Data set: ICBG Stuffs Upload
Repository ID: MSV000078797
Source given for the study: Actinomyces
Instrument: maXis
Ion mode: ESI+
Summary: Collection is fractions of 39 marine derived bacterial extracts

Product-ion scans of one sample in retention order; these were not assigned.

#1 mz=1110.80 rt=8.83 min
strong (>30%): 772.02 566.89 498.90 430.91 362.92 294.94 293.17 242.92 226.95
medium (5-30%): 158.97

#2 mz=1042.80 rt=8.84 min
strong (>30%): 437.18 430.92 362.92 226.95 158.97
medium (5-30%): 702.86 566.89 498.90 441.33 161.50

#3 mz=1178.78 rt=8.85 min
strong (>30%): 362.93 226.95
medium (5-30%): 842.81 748.64 702.87 634.89 498.89 430.91 227.95 226.62

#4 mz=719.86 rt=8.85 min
strong (>30%): 719.79 719.49 717.54 675.09 264.13 263.18 243.95 226.95 158.97 132.23

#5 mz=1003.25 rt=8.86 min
strong (>30%): 226.95 158.96
medium (5-30%): 1003.23 1003.17 1001.16 1001.14 545.43 430.91 362.91 226.62

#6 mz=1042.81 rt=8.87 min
strong (>30%): 430.91 362.93 226.95
medium (5-30%): 843.27 637.54 566.91 498.90 294.96 294.94 143.81

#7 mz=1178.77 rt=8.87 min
strong (>30%): 702.84 568.92 566.88 498.87 430.92 385.20 270.98 226.98 226.95 74.55

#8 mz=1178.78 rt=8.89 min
strong (>30%): 634.88 430.91 226.95
medium (5-30%): 856.76 566.88 465.32 362.92 329.26 294.93 227.95

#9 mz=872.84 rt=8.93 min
strong (>30%): 226.95
medium (5-30%): 542.36 501.45 498.91 415.35 333.30 235.14 226.98 203.05 158.96

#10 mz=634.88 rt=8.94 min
strong (>30%): 226.95 158.97
medium (5-30%): 635.11 611.42 610.09 609.32 421.28 362.93 156.07 154.37

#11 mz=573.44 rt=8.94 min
strong (>30%): 573.43 571.72 571.52 571.38 521.28 368.15 244.61 229.99 186.12 163.11

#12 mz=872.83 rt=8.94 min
strong (>30%): 870.54 465.22 430.91 329.25 226.95 107.06
medium (5-30%): 695.53 685.45 326.90 90.98

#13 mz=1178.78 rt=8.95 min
strong (>30%): 362.93 226.95
medium (5-30%): 879.51 634.87 618.72 566.89 498.89 437.20 430.91 342.95

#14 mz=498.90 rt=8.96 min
strong (>30%): 230.93 226.95 158.96
medium (5-30%): 497.36 496.88 362.88 329.19 189.05 156.45 90.98

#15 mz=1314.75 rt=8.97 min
strong (>30%): 362.93 329.24 226.95
medium (5-30%): 535.34 533.20 500.18 465.22 441.20 152.98 134.99

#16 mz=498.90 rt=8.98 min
strong (>30%): 495.79 226.95 162.94 158.96 77.22
medium (5-30%): 496.85 496.33 231.05 171.13 95.08

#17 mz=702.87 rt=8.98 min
strong (>30%): 226.95 158.97
medium (5-30%): 670.97 661.53 635.50 433.21 329.25 90.97 72.49 53.59

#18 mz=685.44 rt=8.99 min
strong (>30%): 685.44
medium (5-30%): 685.63 685.57 683.63 683.42 672.93 470.52 329.25 230.94 226.95

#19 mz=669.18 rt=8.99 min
strong (>30%): 669.57 667.14 600.56 397.22 329.24 311.29 287.63 234.17 226.95 162.22

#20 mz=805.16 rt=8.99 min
strong (>30%): 802.53 802.01 785.53 533.59 465.21 398.23 397.23 360.27 329.24 57.48

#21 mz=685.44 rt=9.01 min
strong (>30%): 685.44
medium (5-30%): 685.59 685.52 683.64 683.61 682.12 641.56 459.33 335.20 158.96

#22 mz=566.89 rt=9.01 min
strong (>30%): 361.17 226.95 214.13 184.88 158.96
medium (5-30%): 566.71 325.18 227.96 224.89 125.71

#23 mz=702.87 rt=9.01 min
strong (>30%): 226.95 158.96
medium (5-30%): 700.81 700.54 672.38 669.41 638.60 558.53 517.25 329.24

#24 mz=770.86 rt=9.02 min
strong (>30%): 767.63 330.24 329.24 226.95 158.97
medium (5-30%): 770.65 465.21 294.94 210.29 49.96

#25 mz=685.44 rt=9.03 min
strong (>30%): 685.43
medium (5-30%): 685.64 683.62 672.70 608.74 573.12 533.34 397.23 226.95 162.93

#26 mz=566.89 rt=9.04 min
strong (>30%): 226.95 158.96 139.08 90.98
medium (5-30%): 565.32 448.87 230.05 178.13 158.99 157.86

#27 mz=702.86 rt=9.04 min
strong (>30%): 226.95 158.96
medium (5-30%): 700.93 700.08 699.59 669.44 273.22 153.06 67.08 63.57

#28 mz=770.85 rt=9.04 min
strong (>30%): 226.95 158.96
medium (5-30%): 768.69 465.24 430.94 371.16 362.93 294.93 228.95 136.67

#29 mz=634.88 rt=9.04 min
strong (>30%): 226.95 158.96
medium (5-30%): 614.07 553.34 329.24 305.18 235.13 227.95 189.00 90.97

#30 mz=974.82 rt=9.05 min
strong (>30%): 430.91 226.95 158.96
medium (5-30%): 498.93 498.89 465.21 431.92 362.93 330.25 294.94

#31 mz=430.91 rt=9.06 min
strong (>30%): 158.96
medium (5-30%): 431.22 226.95 159.97 114.00 105.71 103.68 89.87 85.60 52.28

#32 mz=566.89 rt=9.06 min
strong (>30%): 226.95 158.96
medium (5-30%): 545.86 532.84 405.28 337.68 162.94 162.03 160.97 159.97

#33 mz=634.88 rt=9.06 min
strong (>30%): 226.95 158.96
medium (5-30%): 632.73 362.95 329.26 198.54 187.14 160.97 148.68 90.98

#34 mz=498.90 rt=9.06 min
strong (>30%): 158.96
medium (5-30%): 497.26 496.32 442.31 294.08 230.93 226.95 221.92 140.96 90.98

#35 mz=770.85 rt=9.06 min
strong (>30%): 226.95
medium (5-30%): 770.67 768.67 498.90 430.94 362.92 329.23 294.93 158.96 101.91

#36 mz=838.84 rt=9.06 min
strong (>30%): 362.93 226.95 158.96
medium (5-30%): 498.89 430.91 329.24 294.94 227.95 227.07 226.98

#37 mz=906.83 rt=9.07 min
strong (>30%): 430.91 362.92 226.95 158.96
medium (5-30%): 397.22 329.24 301.22 294.94 227.95 226.58

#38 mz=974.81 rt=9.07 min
strong (>30%): 430.91 362.92 226.95
medium (5-30%): 566.89 498.90 465.20 425.13 294.94 228.96 158.96

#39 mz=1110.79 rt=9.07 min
strong (>30%): 362.93 226.95
medium (5-30%): 634.90 566.88 498.90 438.21 430.91 329.24 294.93 268.96

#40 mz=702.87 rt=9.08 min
strong (>30%): 226.95 158.97
medium (5-30%): 587.44 565.12 474.88 362.93 227.96 216.94 162.96 61.19

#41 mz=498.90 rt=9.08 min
strong (>30%): 230.93 162.94 158.96
medium (5-30%): 476.62 387.28 324.14 232.93 226.95 62.05 59.89

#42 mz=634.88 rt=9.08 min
strong (>30%): 226.95 158.96
medium (5-30%): 630.44 615.73 609.73 566.13 298.91 227.96 226.99 166.53

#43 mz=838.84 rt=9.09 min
strong (>30%): 226.95 158.96
medium (5-30%): 651.72 430.91 362.93 294.93 227.02 165.07 158.99 145.06

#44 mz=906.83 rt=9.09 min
strong (>30%): 362.92 226.95
medium (5-30%): 703.49 566.90 498.90 430.91 363.93 298.91 158.96 88.04

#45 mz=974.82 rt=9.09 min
strong (>30%): 430.91 362.92 226.95
medium (5-30%): 566.89 532.54 498.89 431.91 294.94 158.97 54.18

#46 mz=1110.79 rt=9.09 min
strong (>30%): 362.93 226.95
medium (5-30%): 1041.83 634.89 566.89 498.91 430.91 363.93 294.94 158.96

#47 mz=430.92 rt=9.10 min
strong (>30%): 158.96
medium (5-30%): 411.26 364.56 361.22 226.95 184.89 158.99 90.98 54.32 46.52

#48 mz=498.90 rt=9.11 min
strong (>30%): 158.97
medium (5-30%): 497.35 404.30 401.09 366.16 230.95 226.95 162.94 161.15 90.98

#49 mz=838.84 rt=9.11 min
strong (>30%): 362.93 226.95
medium (5-30%): 505.34 430.92 401.55 294.93 228.95 227.95 158.96 156.99

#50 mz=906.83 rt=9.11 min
strong (>30%): 430.91 362.93 226.95 158.96
medium (5-30%): 702.84 363.93 362.09 294.94 227.96 120.72

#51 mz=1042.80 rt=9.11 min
strong (>30%): 430.92 226.95
medium (5-30%): 570.86 498.90 431.00 362.99 362.93 294.94 158.96 118.97

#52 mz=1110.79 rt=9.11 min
strong (>30%): 430.91 362.93 226.95
medium (5-30%): 800.82 634.88 566.89 498.90 391.39 294.94 158.96

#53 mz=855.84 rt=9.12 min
strong (>30%): 855.50 468.30 362.92 310.91 242.93 226.95 158.97
medium (5-30%): 853.73 286.99 111.05

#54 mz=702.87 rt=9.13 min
strong (>30%): 226.95 158.96
medium (5-30%): 666.89 565.14 421.91 362.92 228.95 157.10 150.60 139.04

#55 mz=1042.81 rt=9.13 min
strong (>30%): 430.92 362.93 226.95
medium (5-30%): 620.97 566.89 363.94 294.94 227.95 182.11 158.97

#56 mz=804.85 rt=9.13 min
strong (>30%): 498.89 430.92 362.93 329.25 294.94 226.95 158.97
medium (5-30%): 341.14 309.34 92.76

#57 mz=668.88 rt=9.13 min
strong (>30%): 226.95 158.96
medium (5-30%): 666.94 534.27 456.90 434.89 403.32 335.21 265.10 166.06

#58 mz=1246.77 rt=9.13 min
strong (>30%): 430.91 362.93 226.95 158.97
medium (5-30%): 860.81 770.82 634.88 498.90 294.94 242.93

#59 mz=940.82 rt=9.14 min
strong (>30%): 362.93 226.95
medium (5-30%): 770.85 466.22 465.21 294.95 266.68 242.92 158.97 91.00

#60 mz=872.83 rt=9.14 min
strong (>30%): 226.95
medium (5-30%): 726.13 465.23 362.93 329.25 298.91 214.70 200.95 158.96 130.87

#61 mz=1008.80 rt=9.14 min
strong (>30%): 792.42 498.93 465.22 430.91 362.92 345.16 335.57 226.95 158.96 115.70

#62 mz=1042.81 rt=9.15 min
strong (>30%): 430.91 362.93 226.95
medium (5-30%): 566.88 502.87 498.90 362.99 308.98 294.94 158.96

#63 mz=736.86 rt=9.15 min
strong (>30%): 734.37 226.95 158.97
medium (5-30%): 542.96 519.36 474.91 430.91 355.88 310.31 213.11

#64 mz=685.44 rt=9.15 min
strong (>30%): 685.44 226.95
medium (5-30%): 685.62 685.59 685.57 685.52 664.80 614.55 301.24 162.94

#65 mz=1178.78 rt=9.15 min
strong (>30%): 362.93 226.95 158.96
medium (5-30%): 666.32 634.87 566.89 554.84 498.90 430.91 196.04

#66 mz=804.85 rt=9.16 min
strong (>30%): 413.27 362.93 329.25 226.95 158.96
medium (5-30%): 685.54 430.92 330.19 294.93 123.80

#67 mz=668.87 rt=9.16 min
strong (>30%): 362.93 329.24 226.95 158.96 123.93
medium (5-30%): 599.38 577.39 321.86 242.92 109.10

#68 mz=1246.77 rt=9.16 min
strong (>30%): 702.88 498.89 430.92 362.93 226.95
medium (5-30%): 770.86 634.87 566.89 228.95 158.96

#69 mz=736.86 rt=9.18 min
strong (>30%): 226.95 158.97
medium (5-30%): 706.44 529.45 408.23 330.12 301.22 197.98 79.76 55.79

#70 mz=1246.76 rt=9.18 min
strong (>30%): 770.85 634.87 566.89 430.91 294.94 226.95 158.97 77.63
medium (5-30%): 540.88 447.82

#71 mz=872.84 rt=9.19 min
strong (>30%): 430.91 293.17 226.95 185.59 158.96
medium (5-30%): 417.21 351.39 329.16 270.99 219.21

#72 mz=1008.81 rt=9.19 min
strong (>30%): 362.93 226.95
medium (5-30%): 870.74 728.84 432.92 416.25 301.22 243.95 227.95 196.14

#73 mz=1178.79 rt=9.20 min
strong (>30%): 770.86 566.90 430.91 362.93 226.95 150.37 108.55 106.69
medium (5-30%): 729.79 142.29

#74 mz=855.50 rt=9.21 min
strong (>30%): 855.50 286.99 283.01 226.95
medium (5-30%): 855.59 420.87 327.76 305.00 249.92 237.53

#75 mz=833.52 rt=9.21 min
strong (>30%): 283.01 226.95
medium (5-30%): 551.50 362.93 284.02 227.29 192.01 158.96 123.08 82.47

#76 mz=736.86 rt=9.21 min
strong (>30%): 430.91 226.95 158.97
medium (5-30%): 736.47 441.33 362.27 349.84 281.10 258.90 204.65

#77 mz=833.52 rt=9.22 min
strong (>30%): 283.02 226.95
medium (5-30%): 573.48 551.51 532.84 418.87 362.91 284.03 235.15 166.01

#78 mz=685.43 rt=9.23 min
strong (>30%): 685.43 123.04
medium (5-30%): 685.53 682.82 496.32 227.04 226.96 177.76 90.01 82.22

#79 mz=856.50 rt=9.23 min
strong (>30%): 856.50 362.93 286.99 226.95
medium (5-30%): 447.42 288.00 283.01 281.98 233.08 174.94

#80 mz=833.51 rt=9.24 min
strong (>30%): 283.02 226.95
medium (5-30%): 706.71 520.77 434.76 412.84 402.21 283.05 185.04 101.12

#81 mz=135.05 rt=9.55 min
strong (>30%): 122.09 120.08 119.17 117.05 97.99

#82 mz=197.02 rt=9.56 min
strong (>30%): 156.97 138.96 120.95
medium (5-30%): 173.97 170.44 162.45 160.97 140.95 71.75 63.06

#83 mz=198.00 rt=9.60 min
strong (>30%): 176.98 174.97 163.97 156.97 140.96 138.95 122.95
medium (5-30%): 157.96 114.94 87.70

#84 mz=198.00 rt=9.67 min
strong (>30%): 176.98 174.98 168.93 158.97 156.97 140.95 138.96 122.95 121.95 120.95

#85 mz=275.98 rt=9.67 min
strong (>30%): 234.95 216.93 201.92 199.93 198.93 183.91 181.92
medium (5-30%): 208.92 168.92 167.91

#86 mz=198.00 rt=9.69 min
strong (>30%): 192.98 176.98 174.98 156.96 140.96 138.96 138.95 122.95 120.95
medium (5-30%): 88.37

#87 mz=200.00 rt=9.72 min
strong (>30%): 194.98 178.92 176.98 158.97 140.96 139.96 138.97 128.95 122.95 120.95

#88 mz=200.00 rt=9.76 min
strong (>30%): 175.97 174.97 158.96 156.97 140.96 128.95 122.95 96.95 66.94 58.78

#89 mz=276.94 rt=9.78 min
strong (>30%): 252.96 236.95 234.95 216.94 198.93 183.92 168.93 167.91 160.91 149.92

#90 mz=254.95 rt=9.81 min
strong (>30%): 234.95 216.94 198.92 185.92 183.91 181.95 180.92 168.92 167.91 165.90

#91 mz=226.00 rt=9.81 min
strong (>30%): 156.97 141.93 120.95 116.43
medium (5-30%): 174.98 149.91 129.42 105.94 53.96 52.42

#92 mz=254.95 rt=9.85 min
strong (>30%): 234.95 230.93 217.93 216.94 216.93 209.92 198.93 183.91 168.92 165.90

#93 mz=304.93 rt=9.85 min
strong (>30%): 263.90 245.90
medium (5-30%): 281.91 270.91 243.90 238.88 237.88 227.89 209.87 169.04

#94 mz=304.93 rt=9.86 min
strong (>30%): 281.92 269.91 263.91 256.40 255.89 249.42 247.89 245.89 227.88 73.20

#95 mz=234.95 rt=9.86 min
strong (>30%): 234.94 178.92 168.93 167.92 163.07 160.91 75.95 71.12
medium (5-30%): 195.94 77.05

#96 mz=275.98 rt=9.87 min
strong (>30%): 252.96 234.95 216.94 198.93 168.92
medium (5-30%): 182.94 167.92 165.90 49.28 46.74

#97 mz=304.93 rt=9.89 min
strong (>30%): 263.90 256.40 237.88 236.91 235.87 229.94 228.88 227.88 209.88 204.93

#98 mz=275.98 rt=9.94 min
strong (>30%): 234.95 216.94 199.92 198.93 194.90 180.92 150.92
medium (5-30%): 204.95 200.93 168.92

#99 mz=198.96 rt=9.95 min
strong (>30%): 196.90 176.98 174.98 158.97 156.96 156.43 138.96 122.95 120.95
medium (5-30%): 89.64

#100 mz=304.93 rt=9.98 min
strong (>30%): 295.42 279.90 272.89 263.90 257.92 245.89 237.88 204.87 137.99
medium (5-30%): 231.42

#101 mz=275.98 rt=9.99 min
strong (>30%): 235.95 234.95 198.93 168.92
medium (5-30%): 236.95 216.94 208.93 177.92 150.79 116.93

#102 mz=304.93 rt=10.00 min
strong (>30%): 299.89 286.41 265.92 263.90 247.89 245.89 237.88 227.88 221.92 220.94

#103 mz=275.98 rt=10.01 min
strong (>30%): 252.96 234.95 216.94 208.92 198.93
medium (5-30%): 222.99 183.91 168.93 165.47 150.92
